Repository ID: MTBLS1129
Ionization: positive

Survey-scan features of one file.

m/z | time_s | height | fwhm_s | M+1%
270.955 | 25 | 8.3e3 | 2 | -
147.114 | 25 | 3.4e3 | 8 | -
254.011 | 25 | 2.5e3 | 3 | -
218.983 | 25 | 1.1e4 | 8 | -
161.981 | 25 | 6.1e3 | 7 | 17
202.039 | 25 | 3.6e3 | 3 | -
136.932 | 26 | 1.8e4 | 9 | -
204.997 | 26 | 4.5e3 | 7 | -
316.998 | 26 | 2.8e3 | 6 | -
233.024 | 26 | 2.4e3 | 3 | -
170.034 | 26 | 2.3e3 | 5 | -
229.152 | 26 | 2.3e3 | 3 | -
236.073 | 26 | 1.0e4 | 7 | -
179.991 | 26 | 4.0e3 | 8 | -
266.888 | 27 | 2.6e3 | 4 | -
233.915 | 27 | 2.5e3 | 4 | -
113.035 | 27 | 4.0e3 | 2 | -
196.990 | 27 | 2.3e3 | 5 | -
270.952 | 28 | 8.3e3 | 4 | -
188.176 | 28 | 4.3e3 | 8 | -
172.977 | 28 | 4.3e3 | 6 | -
236.995 | 28 | 3.7e3 | 4 | -
232.016 | 29 | 1.0e4 | 3 | -
307.000 | 29 | 3.8e3 | 3 | -
169.044 | 29 | 3.4e3 | 4 | -
112.007 | 29 | 2.5e3 | 6 | -
255.945 | 30 | 3.2e3 | 7 | -
257.979 | 30 | 2.7e3 | 3 | -
266.892 | 30 | 2.4e3 | 7 | -
298.043 | 30 | 3.2e3 | 4 | -
176.038 | 30 | 3.0e3 | 3 | -
223.011 | 30 | 2.3e3 | 3 | -
145.001 | 30 | 2.3e3 | 4 | -
110.009 | 31 | 1.1e4 | 8 | -
123.040 | 31 | 5.2e3 | 6 | -
255.003 | 31 | 3.9e3 | 4 | -
142.977 | 31 | 3.3e3 | 7 | -
112.978 | 31 | 3.1e3 | 3 | -
159.969 | 31 | 9.5e3 | 6 | -
203.035 | 31 | 8.5e3 | 3 | -
